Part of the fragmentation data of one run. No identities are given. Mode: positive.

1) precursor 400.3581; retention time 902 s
**over 33%** 400.3574
**8 to 33%** 398.3403 / 284.2598 / 172.1322 / 233.0751 / 117.9592 / 287.1504 / 398.2350 / 222.1378 / 153.0219 / 342.3174 / 229.0432 / 285.2739 / 200.9950 / 311.3129 / 353.2703
**up to 8%** 253.1437 / 357.1525 / 174.9833 / 217.0626 / 185.0086 / 311.0165 / 172.9904 / 309.1897 / 134.9949 / 194.1306 / 313.1867 / 353.1630 / 359.1990 / 149.0596 / 158.9651 / 223.0542 / 120.9616 / 187.1161 / 306.9355 / 284.0900

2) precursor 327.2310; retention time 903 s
**over 33%** 327.2313
**8 to 33%** 210.8853 / 325.2159 / 235.8977 / 230.8666 / 233.9009 / 194.8712 / 243.8869 / 217.8856 / 215.8892 / 245.8846 / 116.9725 / 232.8652 / 202.8667 / 220.8736 / 228.8949 / 261.8868 / 117.9594 / 324.1476 / 203.8893 / 230.9049 / 263.8892
**up to 8%** 238.8808 / 214.0684 / 325.2630 / 204.8676 / 251.9102 / 158.9677 / 219.8858 / 233.8603 / 215.9119 / 281.2728 / 325.3259 / 115.9638 / 174.9982 / 222.8634

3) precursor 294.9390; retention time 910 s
**over 33%** 117.9585 / 115.9647
**8 to 33%** 119.9556 / 229.9587 / 247.9635 / 211.9482 / 173.1001 / 275.1455 / 220.0126 / 197.9542 / 118.9656 / 135.1057 / 123.0848 / 127.9977 / 114.0924 / 116.9664 / 187.9598 / 293.2002 / 137.9625 / 183.0354 / 230.9603 / 267.1787 / 123.1245 / 183.1188 / 185.9645 / 99.9463 / 172.0973 / 133.9704 / 121.9517 / 199.1055 / 215.0960 / 71.8929 / 255.1462 / 231.9621 / 104.9374 / 167.9864

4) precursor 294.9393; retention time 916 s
**over 33%** 115.9634 / 117.9601
**8 to 33%** 119.9551 / 229.9540 / 211.9465 / 231.9551 / 247.9656 / 102.0980 / 116.9698 / 195.9709 / 117.9802 / 133.9784 / 178.9706 / 118.9629 / 293.1499 / 250.9597 / 213.9344 / 222.1199
**up to 8%** 51.0252 / 135.9689 / 136.0014 / 191.0794 / 186.0001 / 136.9721 / 140.9932 / 185.9622 / 249.9688 / 182.1115 / 121.9517 / 125.0553 / 160.9813 / 194.1498 / 101.9475 / 138.0630 / 171.1131 / 134.1509

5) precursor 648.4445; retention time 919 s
**over 33%** 648.4448
**8 to 33%** 344.2280 / 516.8447 / 186.1265 / 380.7599 / 632.4290 / 117.0921 / 157.1006 / 409.7835 / 113.1028 / 247.1948 / 389.2513 / 174.9119 / 322.1954 / 400.2611 / 408.7484 / 525.3553 / 496.3460 / 115.0816 / 316.1549 / 207.0475 / 437.1599 / 551.5822 / 563.4124 / 438.2786 / 438.7823 / 429.1590 / 526.2549 / 642.4057 / 190.9060 / 448.2891 / 379.2370 / 175.1326 / 317.9990 / 524.8469 / 545.3721

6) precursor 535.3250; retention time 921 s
**over 33%** 535.3259
**8 to 33%** 426.7999 / 277.1965 / 381.7937 / 291.8112 / 169.1062 / 408.7849 / 363.7812 / 506.3601 / 310.8090 / 409.2590 / 410.1764 / 309.8162 / 301.0915 / 135.9710 / 159.1152 / 233.1189 / 264.2762 / 424.8053 / 331.2278 / 221.1283 / 217.8066 / 220.9716 / 533.3100 / 318.8645 / 493.4232 / 255.0570 / 341.2033 / 345.8231 / 375.1296 / 274.7958 / 285.8208 / 443.1694 / 533.3973 / 301.2054 / 401.2598

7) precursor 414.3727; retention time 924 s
**over 33%** 414.3727
**8 to 33%** 172.1349 / 313.1753 / 186.9987 / 412.3537 / 158.9672 / 269.1313
**up to 8%** 281.1434 / 177.9241 / 242.9286 / 323.1880 / 369.1973 / 210.0587 / 244.1788 / 158.0113 / 160.0442 / 102.0959 / 172.0266 / 309.1990 / 294.1917 / 135.1147 / 176.0676 / 319.2798 / 145.1034 / 278.1106 / 411.4788 / 256.1819 / 275.0560 / 374.2253 / 172.1158 / 221.8678 / 272.2020 / 369.1705 / 400.3446 / 399.3430 / 169.0131

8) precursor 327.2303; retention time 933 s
**over 33%** 327.2296 / 325.2142
**8 to 33%** 202.8696 / 243.8822 / 215.8897 / 217.8879 / 230.8685 / 261.8949 / 115.9633 / 220.8681 / 245.8812 / 238.8815 / 232.8611 / 192.8707 / 158.9629 / 279.9001 / 210.8843 / 233.9035 / 263.8905 / 187.9812 / 241.1226 / 215.9308 / 139.9775 / 186.2214
**up to 8%** 59.9478 / 203.1107 / 219.9072 / 252.9058 / 61.0936 / 261.1208 / 140.1092 / 191.0460 / 194.8693 / 203.8903 / 116.9746 / 281.2919

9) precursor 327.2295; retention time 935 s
**over 33%** 327.2289
**8 to 33%** 325.2149 / 215.8900 / 210.8839 / 230.8718 / 261.8922 / 235.8936 / 228.8934 / 192.8708 / 243.8839 / 233.8990 / 186.2219 / 234.9045 / 116.9714 / 238.8785 / 158.9690 / 202.8652 / 220.8730 / 240.8695 / 232.8608
**up to 8%** 196.2320 / 89.9645 / 117.9566 / 229.8980 / 219.9118 / 224.8650 / 115.9643 / 203.8704 / 237.1235 / 141.1203 / 188.1310 / 293.0640 / 294.1028 / 239.8801 / 209.1405 / 299.1523

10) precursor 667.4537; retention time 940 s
**over 33%** 667.4443 / 447.2987
**8 to 33%** 664.4741 / 371.2508 / 617.6542 / 467.8039 / 611.4306 / 600.2556 / 157.1104 / 467.3099 / 331.1949 / 351.2220 / 197.1130 / 505.3626 / 559.3160 / 170.0871 / 552.2026 / 555.3788 / 160.9557 / 511.2917 / 551.3155 / 380.7556 / 503.3404 / 663.7291 / 99.0776 / 227.0703 / 389.2620 / 517.3007 / 176.9839 / 303.1296 / 605.9136 / 649.1334 / 438.2823 / 489.8042 / 661.4595

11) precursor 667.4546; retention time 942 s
**over 33%** 667.4504
**8 to 33%** 409.7613 / 226.9473 / 329.2512 / 380.2444 / 447.2889 / 611.3957 / 438.2954 / 255.1478 / 342.2228 / 397.2120 / 621.4274 / 525.3424 / 331.2223 / 365.2401 / 311.1309 / 563.3676 / 429.7802 / 496.2432 / 496.3336 / 400.2564 / 342.7170 / 467.3016 / 318.9987 / 371.2237 / 331.1837 / 437.3004 / 448.2990 / 496.8367

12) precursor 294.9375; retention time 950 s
**over 33%** 115.9642 / 117.9594
**8 to 33%** 211.9449 / 229.9563 / 119.9555 / 213.9445 / 100.9578 / 252.9682 / 151.0529 / 54.9306 / 243.1415 / 158.9641 / 133.9721 / 140.0076 / 208.1322 / 214.1287 / 247.9735 / 293.1891 / 97.9567 / 121.9532 / 98.9608 / 134.9733 / 249.9561 / 250.1340 / 231.9529 / 251.1032 / 167.1236 / 118.9775 / 145.9637 / 254.0189 / 266.0834
**up to 8%** 195.0777 / 258.1030 / 116.9760 / 223.0291 / 273.9978

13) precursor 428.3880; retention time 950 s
**over 33%** 428.3858
**8 to 33%** 158.9662 / 169.0176 / 411.0930 / 167.0336 / 315.2001 / 189.0158
**up to 8%** 285.1815 / 255.0654 / 67.9323 / 172.9925 / 355.1620 / 193.0176 / 293.1721 / 316.1218 / 259.1361 / 289.0548 / 140.0026 / 239.0613 / 350.1452 / 244.1623 / 426.4849 / 146.9765 / 249.0819 / 382.2803 / 383.1934 / 206.2552 / 385.2358 / 412.0447 / 241.0107 / 339.1634 / 384.9783 / 232.0084 / 336.1173 / 293.2061 / 295.1494

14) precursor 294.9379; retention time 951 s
**over 33%** 115.9641 / 117.9601
**8 to 33%** 119.9546 / 229.9576 / 158.9679 / 293.2085 / 231.9484 / 247.9693 / 118.9678 / 97.9566 / 147.1186 / 247.1093 / 279.0383 / 185.9653 / 118.0037 / 133.9728 / 125.9564 / 272.9786 / 211.9467 / 252.9672 / 278.1889 / 116.9702 / 249.1884 / 214.9547 / 138.9979 / 170.0761 / 190.9271 / 256.1585 / 59.9537 / 117.9044 / 170.0090
**up to 8%** 251.1566 / 69.0577 / 150.0552 / 215.9292 / 98.9585

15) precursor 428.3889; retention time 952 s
**over 33%** 428.3857
**8 to 33%** 404.1340 / 331.1972 / 339.1705 / 386.4772 / 192.0053 / 225.0879 / 295.2414 / 387.0088 / 199.0005 / 105.0692 / 172.9971 / 315.2034 / 170.9924 / 123.0796 / 382.1246 / 135.1811 / 358.1838 / 426.3327 / 213.0066 / 227.0185
**up to 8%** 340.1670 / 239.0673 / 367.9439 / 425.2758 / 253.0818 / 291.1266 / 295.0809 / 167.0361 / 307.9615 / 385.1419 / 216.0432 / 114.9787 / 317.2394 / 426.2507 / 312.2951

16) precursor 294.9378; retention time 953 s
**over 33%** 115.9631 / 117.9598
**8 to 33%** 229.9579 / 158.9649 / 119.9575 / 211.9447 / 247.9606 / 231.9578 / 135.9727 / 126.9713 / 265.1794 / 266.1578 / 90.9794 / 247.7815 / 100.9558 / 254.9764 / 113.0706 / 118.9557 / 133.1046
**up to 8%** 159.0839 / 185.0567 / 133.9762 / 269.2181 / 222.1126 / 249.9641 / 209.0967 / 73.0091 / 193.0533 / 158.9916 / 172.1171 / 230.9649 / 187.9586 / 293.2161 / 251.9037 / 120.9717 / 173.0938

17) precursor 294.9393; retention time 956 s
**over 33%** 117.9585 / 115.9630
**8 to 33%** 229.9587 / 211.9433 / 117.9837 / 133.9740 / 119.9563 / 247.9645 / 158.9668 / 213.9400 / 118.0643 / 264.1578 / 118.9682 / 215.0862 / 98.9626 / 143.0035 / 193.0840 / 135.9684 / 159.0795 / 231.9510 / 239.1383 / 225.1091 / 127.9566 / 125.9588 / 136.0726 / 279.1814 / 107.0632 / 170.1048 / 252.2670
**up to 8%** 250.1436 / 187.9643 / 227.9962 / 137.9642 / 140.0029 / 293.1416 / 116.9669

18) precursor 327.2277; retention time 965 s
**over 33%** 327.2283
**8 to 33%** 325.2137 / 158.9620 / 215.8892 / 233.8965
**up to 8%** 219.8840 / 235.8932 / 258.1597 / 228.8889 / 195.8663 / 158.0702 / 254.2494 / 192.8717 / 261.8885 / 243.8886 / 210.8986 / 274.8860 / 274.9454 / 162.0789 / 198.1373 / 222.8711 / 261.1031 / 204.8667 / 166.0840 / 210.8858 / 230.8763 / 244.8801 / 90.9773 / 212.8739 / 282.3211 / 220.8825 / 264.8940 / 312.1715 / 115.9653 / 147.0797 / 251.9220

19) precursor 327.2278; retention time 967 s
**over 33%** 327.2290
**8 to 33%** 158.9602 / 325.2173 / 215.8830
**up to 8%** 193.0917 / 159.9728 / 248.1599 / 141.1054 / 194.8968 / 212.1745 / 188.2255 / 205.0233 / 263.8860 / 123.1147 / 156.0972 / 192.8791 / 165.1120 / 214.2555 / 116.0510 / 183.1200 / 204.8725 / 288.0378 / 210.8793 / 253.9028 / 115.9623 / 192.1482 / 134.0923 / 161.1263 / 230.8890 / 230.8665 / 262.9050 / 267.1311 / 198.1235 / 210.1122 / 238.8733 / 255.1855

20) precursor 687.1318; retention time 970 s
**over 33%** 687.1348
**8 to 33%** 438.2802 / 467.3136 / 468.3110 / 389.2551 / 683.4562 / 188.1090 / 372.2417 / 226.9500 / 273.1819 / 227.0212 / 526.3522 / 136.0096 / 466.2914 / 277.9066 / 643.3999 / 232.1231 / 622.8542 / 648.3506 / 309.1868 / 625.3520 / 634.5667 / 661.1730 / 467.8086 / 651.9390 / 176.0719 / 144.0751 / 216.9194 / 426.2789 / 617.3450 / 634.3564 / 662.1138

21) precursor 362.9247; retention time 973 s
**over 33%** 158.9628 / 226.9512
**8 to 33%** 90.9768 / 226.8743 / 325.2117 / 178.1298 / 321.0490 / 151.1600 / 361.2101 / 288.2132 / 161.0330 / 121.9990 / 293.0250 / 119.0856 / 184.8847 / 229.9717 / 182.8930 / 198.0087 / 212.1454 / 318.2947 / 253.1699 / 329.0585 / 228.1426 / 323.1895 / 233.0900 / 75.9890 / 227.1798 / 240.0790 / 361.2519 / 228.9539
**up to 8%** 215.1030 / 282.1944 / 347.1639 / 361.3289 / 347.0898 / 148.0359

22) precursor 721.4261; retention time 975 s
**over 33%** 166.0930 / 144.0797 / 177.1159 / 188.1058 / 133.0880 / 210.1195 / 721.4179 / 232.1334 / 265.1480 / 221.1445 / 254.1455
**8 to 33%** 276.1601 / 669.5912 / 191.7699 / 419.2341 / 696.4075 / 704.8139 / 652.5902 / 235.7979 / 678.6025 / 695.8048 / 687.1959 / 678.7926 / 221.7886 / 669.7885 / 657.3821 / 687.3942 / 613.3503 / 701.4080 / 551.3063 / 146.0967 / 168.1070 / 542.6373 / 331.6789 / 688.1543 / 696.2020

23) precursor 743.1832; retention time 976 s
**over 33%** 144.0792 / 177.1158 / 133.0881 / 166.0937 / 188.1075 / 232.1351 / 210.1227 / 254.1477
**8 to 33%** 191.7704 / 146.0938 / 740.0244 / 731.4184 / 740.4492 / 714.2240 / 743.1852 / 221.1418 / 265.1546 / 713.6204 / 479.2596 / 705.2178 / 199.0958 / 740.2339 / 264.8521 / 236.1307 / 739.8409 / 134.0919 / 193.1153 / 740.8267 / 714.0231 / 276.1592 / 740.6490 / 287.1537 / 339.1809 / 683.3835 / 731.6352 / 687.0012

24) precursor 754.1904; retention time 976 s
**over 33%** 177.1156 / 166.0926 / 133.0887 / 144.0798 / 188.1069 / 210.1206 / 232.1328 / 254.1477
**8 to 33%** 146.0960 / 714.4124 / 221.1427 / 124.0823 / 201.1141 / 191.7694 / 235.7965 / 481.2723 / 157.0864 / 178.1204 / 696.0056 / 696.2134 / 721.1888 / 393.2106 / 721.4406 / 149.0935 / 331.1790 / 696.2354 / 208.1224 / 131.0730 / 189.1084 / 190.1210 / 569.3270 / 687.1971 / 113.0648 / 287.1582 / 463.2628

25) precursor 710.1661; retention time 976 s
**over 33%** 166.0925 / 144.0793 / 188.1071 / 133.0883 / 177.1150 / 210.1197
**8 to 33%** 146.0974 / 254.1482 / 235.7993 / 232.1337 / 221.1423 / 710.1651 / 670.0002 / 124.0824 / 279.8244 / 331.1733 / 276.1616 / 696.0093 / 375.2053 / 102.0688 / 507.2876 / 250.8063 / 525.2954 / 687.0682 / 245.1432 / 236.1351 / 669.5845 / 212.1384 / 570.3319 / 287.1568 / 613.3497 / 199.0988 / 560.3112 / 419.2350 / 696.2112 / 265.1612

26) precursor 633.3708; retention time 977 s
**over 33%** 166.0907 / 177.1127 / 133.0873 / 144.0784 / 188.1040 / 210.1177 / 199.0939
**8 to 33%** 613.3459 / 221.1401 / 232.1315 / 235.7962 / 604.3372 / 265.1446 / 287.1490 / 569.3166 / 254.1449 / 102.0677 / 146.0940 / 191.7706 / 525.2921 / 250.8051 / 419.2311 / 481.2674 / 613.1843 / 124.0832 / 279.8227 / 560.3173 / 437.2404 / 161.0448 / 349.1858

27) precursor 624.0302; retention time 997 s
**over 33%** 622.0289
**8 to 33%** 540.0048
**up to 8%** 477.9873 / 455.9852 / 393.9707 / 558.0157

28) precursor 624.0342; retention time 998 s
**over 33%** 622.0292
**8 to 33%** 540.0044
**up to 8%** 558.0134 / 477.9876 / 393.9690 / 455.9854 / 475.9926

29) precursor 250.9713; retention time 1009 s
**over 33%** 115.9587 / 133.9698
**8 to 33%** 188.9709 / 113.9642 / 156.8905 / 97.9913 / 198.9415 / 203.8800 / 227.9568 / 174.9029 / 132.9715 / 190.9325 / 216.9380 / 186.9326 / 211.9287 / 234.8172 / 137.9709 / 181.9949 / 111.1134 / 151.9873 / 192.9041 / 129.8997 / 201.0047 / 156.9803 / 199.0705 / 208.9098 / 235.8326 / 174.0207 / 169.0639 / 98.9848 / 180.9165 / 196.0002 / 114.9657 / 96.9988 / 201.8595 / 116.9071

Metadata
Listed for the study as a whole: Homo sapiens, Rattus norvegicus
MS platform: maXis
Preparation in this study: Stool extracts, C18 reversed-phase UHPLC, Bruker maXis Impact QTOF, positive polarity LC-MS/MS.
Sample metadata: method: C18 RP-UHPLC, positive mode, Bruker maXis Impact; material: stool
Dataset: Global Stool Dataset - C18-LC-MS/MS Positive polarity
